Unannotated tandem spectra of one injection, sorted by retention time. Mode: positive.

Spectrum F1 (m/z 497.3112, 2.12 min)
strong (>30%): 497.309
medium (5-30%): 115.087 145.017 154.081 156.014 158.997 161.058 173.007 181.096 184.157 191.003 202.016 204.104 239.119 303.170 304.166 348.231 349.254 351.247 355.047 369.090 377.254 378.123 392.782 409.010 412.296 413.029 432.870

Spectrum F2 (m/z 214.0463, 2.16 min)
strong (>30%): 214.046
medium (5-30%): 84.961 102.971 125.982 162.005
weak (<5%): 115.057 127.032

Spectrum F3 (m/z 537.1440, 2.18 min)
strong (>30%): 223.028 241.036 371.080 389.087
medium (5-30%): 205.018 242.040 259.045 271.029 297.686 372.081 373.024 373.082 375.074 384.873 390.093 454.540 481.052
weak (<5%): 109.151 230.020 235.132 266.007 267.013 329.011 344.964 368.088 374.081 383.088 506.306

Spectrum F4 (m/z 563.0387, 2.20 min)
strong (>30%): 293.012
medium (5-30%): 291.145 294.008 296.004 311.021
weak (<5%): 115.048 147.122 177.005 230.121 248.022 295.004 322.085 331.219 334.039 337.102 344.985 453.412 455.030 458.110 468.527 478.245 488.836 499.696 508.592 514.975 525.224 542.236 560.953

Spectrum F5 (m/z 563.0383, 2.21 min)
strong (>30%): 293.012
medium (5-30%): 271.030 294.015 295.009 311.023
weak (<5%): 154.076 250.082 268.025 268.163 271.066 292.144 292.948 330.034 334.034 334.069 339.190 344.992 363.003 405.144 416.188 427.122 428.265 439.190 444.223 464.063 472.527 484.522 560.608

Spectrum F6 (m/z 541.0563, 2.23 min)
strong (>30%): 156.012 271.031
medium (5-30%): 270.968 272.032 273.021
weak (<5%): 106.055 157.050 172.071 203.099 217.022 267.005 269.146 275.074 300.077 344.061 345.001 346.003 363.012 365.007 401.069 402.655 419.182 454.204 459.234 463.182 476.142 481.129 538.731

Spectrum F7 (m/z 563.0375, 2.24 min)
strong (>30%): 293.013
medium (5-30%): 81.038 147.073 156.012 190.044 242.945 282.124 294.016 298.015 304.996 305.024 311.022 312.977 319.891 335.090 337.092 351.221 363.006 364.838 368.363 405.165 428.261 448.209 451.477 468.827 491.544 492.775 506.849

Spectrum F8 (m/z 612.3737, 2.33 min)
strong (>30%): 118.087 495.296
medium (5-30%): 86.099 119.089 155.080 163.007 166.094 188.030 265.948 274.090 334.000 345.976 376.924 388.003 399.167 408.952 414.399 421.217 462.018 472.049 477.974 484.137 532.012 535.633 539.873 542.630 609.297 612.374

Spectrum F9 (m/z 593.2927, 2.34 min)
strong (>30%): 279.133 593.291
medium (5-30%): 136.071 157.096 211.104 228.140 229.031 272.243 273.007 280.131 302.134 310.123 332.037 354.063 366.167 374.311 458.340 458.967 462.679 463.278 482.914 495.303 496.401 511.746 540.430 547.477 581.073 590.296

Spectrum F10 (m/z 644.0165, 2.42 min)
strong (>30%): 644.011
medium (5-30%): 198.090 237.125 279.025 282.041 354.053 379.407 381.006 394.004 401.976 456.166 460.446 463.869 465.320 467.899 484.478 501.548 502.286 512.965 529.253 544.014 544.759 554.005 577.265 609.306 622.028 641.016 641.225

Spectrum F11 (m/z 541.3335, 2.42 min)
strong (>30%): 244.129
medium (5-30%): 86.101 101.069 127.091 157.137 164.074 181.084 186.086 194.966 234.104 235.114 236.026 245.130 246.132 265.042 269.098 276.983 281.147 376.363 376.944 387.159 397.071 407.171 448.145 458.382 489.765 492.544 520.253

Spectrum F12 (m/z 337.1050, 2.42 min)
strong (>30%): 337.105
medium (5-30%): 86.097 101.113 111.101 176.133 241.161 264.053 305.918
weak (<5%): 85.083 87.055 102.970 134.063 149.094 150.088 192.030 235.085 249.160 250.996 275.175 278.003 287.033 288.193 293.129 294.921 300.023 300.132 313.114 329.698

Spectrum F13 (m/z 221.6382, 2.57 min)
strong (>30%): 107.050 206.116
medium (5-30%): 100.076 108.050 120.081 121.065 129.102 207.120
weak (<5%): 75.091 77.044 107.087 116.987 122.067 123.108 139.099 141.048 141.090 163.073 168.064 176.984 198.145 205.137 208.017 210.109 217.071

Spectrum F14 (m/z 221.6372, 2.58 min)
strong (>30%): 107.050 206.116
medium (5-30%): 108.053 121.067 149.062 200.003 207.120
weak (<5%): 87.020 100.083 105.046 110.060 124.075 125.083 135.043 147.042 156.014 158.999 180.056 188.177 189.030 192.100 195.022 196.994 207.007 220.131

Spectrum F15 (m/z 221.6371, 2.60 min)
strong (>30%): 107.049 206.118
medium (5-30%): 79.056 100.075 107.011 108.052 121.065 124.078 149.057 190.055 192.035 192.144 199.074 207.119 216.979
weak (<5%): 85.103 133.068 174.089 177.003 199.999 200.997 220.132

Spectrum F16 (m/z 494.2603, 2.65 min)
strong (>30%): 494.259
medium (5-30%): 120.081 211.145 281.078 293.128 306.140 421.041 492.285
weak (<5%): 86.098 123.078 145.096 187.135 188.069 190.951 230.124 231.096 234.131 243.115 255.989 280.081 304.984 310.881 329.200 332.368 360.177 385.656 406.287 466.247

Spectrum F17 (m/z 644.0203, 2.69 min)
strong (>30%): 189.121 213.122 254.111 269.156 274.003 276.980 289.914 376.156 395.018 395.143 405.021 416.014 426.073 445.171 456.423 459.091 470.967 472.410 479.671 487.204 504.107 511.726 512.158 542.467 566.804 631.968 641.267 642.286

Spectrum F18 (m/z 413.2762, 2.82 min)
strong (>30%): 229.155
medium (5-30%): 86.096 110.098 120.082 121.085 129.101 157.135 185.132 191.116 219.114 227.019 229.083 239.048 255.100 259.067 265.085 282.192 284.018 285.011 301.026 326.100 330.178 331.215 365.922 374.147 378.175 395.251 407.971

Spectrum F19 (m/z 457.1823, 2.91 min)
strong (>30%): 136.077 332.097 333.098
medium (5-30%): 86.098 113.081 116.068 120.076 142.087 147.042 164.076 167.067 169.036 172.087 200.026 200.082 223.977 229.145 230.154 243.088 291.182 314.081 350.202 358.198 368.995 382.044 382.438 404.988 440.119

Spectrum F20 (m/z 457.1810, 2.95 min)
strong (>30%): 332.098
medium (5-30%): 86.098 164.072 164.202 201.122 205.007 229.119 275.093 286.096 290.205 297.081 298.008 312.143 314.084 317.911 320.662 328.179 333.099 352.068 366.046 378.235 385.251 391.034 409.680 422.721 428.184 445.530 454.304

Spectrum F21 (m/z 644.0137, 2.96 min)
strong (>30%): 644.011
medium (5-30%): 182.099 185.088 186.125 187.110 230.905 238.967 267.153 313.922 359.090 364.771 391.082 405.781 416.220 425.030 468.118 478.008 497.959 508.563 515.502 518.795 520.902 526.641 559.972 560.054 597.191 624.134 633.807

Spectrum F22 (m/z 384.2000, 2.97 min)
strong (>30%): 260.126 384.202
medium (5-30%): 100.077 112.989 118.948 120.078 169.073 184.076 184.107 191.088 229.154 233.136 237.158 256.068 259.116 261.124 263.125 272.938 303.165 331.205 332.222 334.156 336.102 339.856 339.886 344.853 347.227 365.255

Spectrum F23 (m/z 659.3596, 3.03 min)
strong (>30%): 659.359
medium (5-30%): 86.097 120.081 142.128 143.117 147.077 157.062 226.159 229.151 230.158 246.107 256.049 259.104 276.205 297.226 327.174 333.146 447.522 472.314 477.383 480.114 493.292 497.673 510.802 527.299 583.222 590.427 598.317

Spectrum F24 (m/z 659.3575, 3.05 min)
strong (>30%): 229.151 659.356
medium (5-30%): 136.070 157.060 157.096 193.036 202.118 226.158 289.960 299.066 325.219 332.088 333.139 348.706 365.231 376.219 412.255 426.052 461.848 467.990 493.223 493.295 517.079 551.945 562.106 583.358 593.812 641.841

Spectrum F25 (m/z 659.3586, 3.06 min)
strong (>30%): 229.151 659.360
medium (5-30%): 120.077 129.103 157.062 182.024 210.124 226.151 228.093 230.155 246.085 246.103 325.218 332.139 333.117 337.104 349.058 376.224 413.196 453.548 457.749 472.292 493.783 513.663 516.947 519.620 562.704 578.402

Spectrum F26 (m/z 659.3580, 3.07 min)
strong (>30%): 229.152 659.357
medium (5-30%): 147.074 157.060 159.116 175.015 175.069 226.156 228.098 269.129 315.134 333.140 346.178 367.191 373.662 378.236 423.464 441.099 493.463 493.588 513.319 531.245 534.118 536.811 582.271 604.526 606.022 651.236

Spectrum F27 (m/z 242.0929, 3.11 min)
strong (>30%): 242.093
medium (5-30%): 111.082 113.088 122.034 137.063 152.042 173.043 183.073 197.010 197.048 207.140 214.065 217.022 221.869 229.082
weak (<5%): 107.045 179.000 181.048 184.006 187.062 193.012 195.034 203.932 210.016 212.147 212.957 219.011 221.102

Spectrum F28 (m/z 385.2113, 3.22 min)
strong (>30%): 121.064 220.131 237.159
medium (5-30%): 83.087 135.094 153.039 171.023 178.096 185.127 187.074 193.081 199.989 200.135 208.949 215.144 221.135 229.077 252.872 258.065 265.118 268.932 274.921 287.033 293.946 329.200 342.075 363.232 367.205

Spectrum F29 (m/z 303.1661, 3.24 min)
strong (>30%): 180.101 303.170
medium (5-30%): 95.047 96.085 124.076 125.084 179.103 180.201 181.106 194.942 198.088 201.133 217.061 229.047 238.969 249.098 265.095 269.232 270.092 273.168 288.154 293.214 295.151
weak (<5%): 117.064 139.087 216.098 218.198 293.121

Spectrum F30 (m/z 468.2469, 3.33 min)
strong (>30%): 285.158 344.173 468.249
medium (5-30%): 86.096 97.071 104.053 156.080 195.101 197.108 207.095 211.122 212.126 213.127 225.054 225.138 229.153 234.989 239.116 269.128 286.162 296.115 315.228 336.985 343.163 345.176 435.498 466.209 466.296

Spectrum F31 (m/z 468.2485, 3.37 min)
strong (>30%): 344.172 345.174
medium (5-30%): 110.071 180.957 187.140 211.124 211.146 229.154 256.106 269.125 270.128 271.139 285.160 286.169 329.150 343.170 346.185 379.072 456.486 466.287
weak (<5%): 120.080 180.105 198.116 210.117 224.129 285.124 429.281 464.939

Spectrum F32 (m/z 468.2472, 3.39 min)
strong (>30%): 344.171 345.178 468.248
medium (5-30%): 120.083 132.076 180.105 181.107 203.799 211.125 229.155 254.082 270.132 271.147 273.138 284.143 285.162 286.162 292.073 299.145 304.177 343.172 344.129 372.964 394.206 419.657 421.128 427.121 465.566

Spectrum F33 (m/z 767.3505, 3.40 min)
strong (>30%): 519.195 520.196 767.348
medium (5-30%): 104.053 179.075 226.109 298.085 463.169 463.981 474.205 476.077 501.192 519.147 529.122 532.424 557.687 574.681 594.703 615.610 642.305 644.961 672.345 692.333 698.626 716.865 752.835 763.762 765.353

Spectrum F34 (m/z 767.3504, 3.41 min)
strong (>30%): 519.198 767.346
medium (5-30%): 167.116 252.102 267.152 343.159 343.662 385.170 431.847 469.362 494.107 501.178 520.199 521.191 546.863 556.235 561.128 590.560 642.269 643.274 644.273 654.840 673.680 689.050 708.110 719.787 733.710 765.334

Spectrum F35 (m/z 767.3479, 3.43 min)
strong (>30%): 519.198 767.344
medium (5-30%): 301.114 343.168 385.155 385.753 389.130 449.953 474.951 504.023 514.409 516.355 519.156 520.206 550.795 608.658 628.482 632.193 638.768 677.347 689.329 695.299 709.452 712.976 730.034 749.044 765.116 765.316

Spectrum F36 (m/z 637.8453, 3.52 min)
strong (>30%): 229.150
medium (5-30%): 86.101 102.077 120.080 132.099 187.096 204.124 226.119 230.160 344.189 345.149 358.198 377.974 469.248 496.388 509.212 517.318 523.766 527.276 530.971 545.309 546.310 583.313 584.315 599.675 636.013 637.838
weak (<5%): 233.169

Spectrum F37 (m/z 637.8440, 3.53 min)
strong (>30%): 229.155
medium (5-30%): 102.059 115.085 120.082 186.092 213.161 226.118 229.115 230.150 322.136 333.152 338.126 341.211 345.146 355.168 358.199 398.239 417.247 444.105 486.266 514.211 517.312 545.308 552.181 583.310 621.290 625.715 636.309

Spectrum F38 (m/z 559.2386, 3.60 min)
strong (>30%): 180.102 303.168
medium (5-30%): 181.103 304.173
weak (<5%): 120.080 123.856 124.078 138.091 147.041 151.110 156.014 179.092 195.124 212.256 216.912 217.085 252.122 271.069 275.200 276.037 300.266 301.157 305.172 435.153 476.506 521.074 526.190 553.770

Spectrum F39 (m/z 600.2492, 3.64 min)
strong (>30%): 180.101 303.169
medium (5-30%): 124.079 138.092 181.105 303.127 304.174
weak (<5%): 84.061 133.970 171.092 180.044 182.080 213.098 229.159 243.116 247.111 255.210 301.137 304.095 305.197 367.159 417.202 423.668 424.997 476.206 485.156 541.652 597.354

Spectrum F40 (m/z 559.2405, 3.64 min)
strong (>30%): 180.101 303.169
medium (5-30%): 124.076 181.103 256.072 304.171
weak (<5%): 120.081 121.091 125.080 156.011 162.093 179.091 182.110 214.061 246.083 260.115 263.139 276.139 301.154 302.165 304.118 305.172 557.289

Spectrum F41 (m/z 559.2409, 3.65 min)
strong (>30%): 180.101 303.169
medium (5-30%): 124.075 181.104 304.171
weak (<5%): 120.079 136.070 138.091 162.090 182.108 256.078 303.088 305.176

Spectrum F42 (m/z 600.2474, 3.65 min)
strong (>30%): 180.102 303.168
medium (5-30%): 124.077 181.106 304.172
weak (<5%): 162.091 165.074 179.098 180.050 188.154 199.087 212.129 232.106 254.075 257.191 305.170 314.057 329.160 342.173 429.229 517.237 522.125 548.756 565.638 580.642 597.185 598.237 598.283

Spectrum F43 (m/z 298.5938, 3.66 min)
strong (>30%): 124.076 125.081 126.090 180.099
medium (5-30%): 89.062 95.090 99.989 101.073 134.059 135.110 156.006 166.177 170.093 182.106 199.094 202.091 209.098 212.008 212.128 215.006 224.126 226.122 231.993 235.154 268.085 270.136 271.112 271.143

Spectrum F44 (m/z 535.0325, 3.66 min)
strong (>30%): 429.229 447.240 465.257 511.257 512.261 535.034
medium (5-30%): 147.079 200.155 222.046 269.118 302.983 303.175 319.986 337.159 347.971 348.971 349.150 349.967 393.209 394.203 412.221 435.240 447.050 448.219 466.253 478.906 483.261 484.285

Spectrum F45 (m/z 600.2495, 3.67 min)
strong (>30%): 180.101 303.168
medium (5-30%): 124.075 304.171
weak (<5%): 102.054 119.101 120.081 136.114 172.103 179.095 181.103 190.022 201.119 261.129 278.051 301.156 303.100 304.134 313.034 324.136 393.206 475.166 511.098 519.277 529.005 530.286 597.302 598.232

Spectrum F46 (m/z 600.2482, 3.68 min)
strong (>30%): 180.101 303.169
medium (5-30%): 124.076 181.106 304.172
weak (<5%): 121.085 138.092 180.055 198.022 232.932 263.103 285.279 301.150 305.171 335.220 395.023 396.198 452.252 468.706 475.159 476.976 489.162 495.985 520.198 520.255 554.764 597.205 598.239

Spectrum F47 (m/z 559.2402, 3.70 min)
strong (>30%): 180.101 303.169
medium (5-30%): 124.076 181.104 304.171
weak (<5%): 120.081 121.091 125.080 138.092 156.011 179.091 180.045 190.952 214.058 219.115 256.076 260.116 303.109 305.174 433.152 557.300

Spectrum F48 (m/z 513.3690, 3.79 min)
strong (>30%): 513.365
medium (5-30%): 83.091 86.101 118.089 133.104 156.095 157.101 166.054 170.043 172.114 191.048 203.137 213.165 215.180 223.084 229.120 241.068 241.156 295.245 337.248 378.163 385.441 403.219 433.311 451.190 462.264 463.491 498.286

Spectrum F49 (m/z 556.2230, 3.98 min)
strong (>30%): 301.154
medium (5-30%): 199.118 213.094 214.145 257.164 273.158 302.155 303.169 377.158 465.236 495.764 497.132 515.119 515.209 527.330 530.270
weak (<5%): 107.088 131.088 164.095 188.070 249.170 255.197 305.163 307.008 351.119 491.026 491.333 536.125

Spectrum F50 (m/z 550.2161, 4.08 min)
strong (>30%): 411.221 527.200
medium (5-30%): 107.089 117.999 120.080 128.066 156.921 223.154 243.215 246.148 307.136 308.054 376.961 393.218 394.228 411.186 412.226 417.334 427.227 429.227 447.237 455.840 463.491 502.236 509.191 528.206 545.216 548.270

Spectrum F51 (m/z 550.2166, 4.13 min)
strong (>30%): 411.220 429.231 527.199 545.209
medium (5-30%): 129.103 154.932 168.059 274.971 303.070 393.212 402.653 407.251 412.219 434.218 447.235 459.663 465.321 475.332 485.978 509.204 528.200 529.195 547.311 547.342 547.509 548.218 548.307 548.378

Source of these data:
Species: Homo sapiens
Acquired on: impact
This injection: material: feces; time: day 6; extract: ethanol-water (9:1); method: C18 reverse phase, ESI positive, Maxis Impact HD; clinical group: healthy
Title: Malawi Legume Study
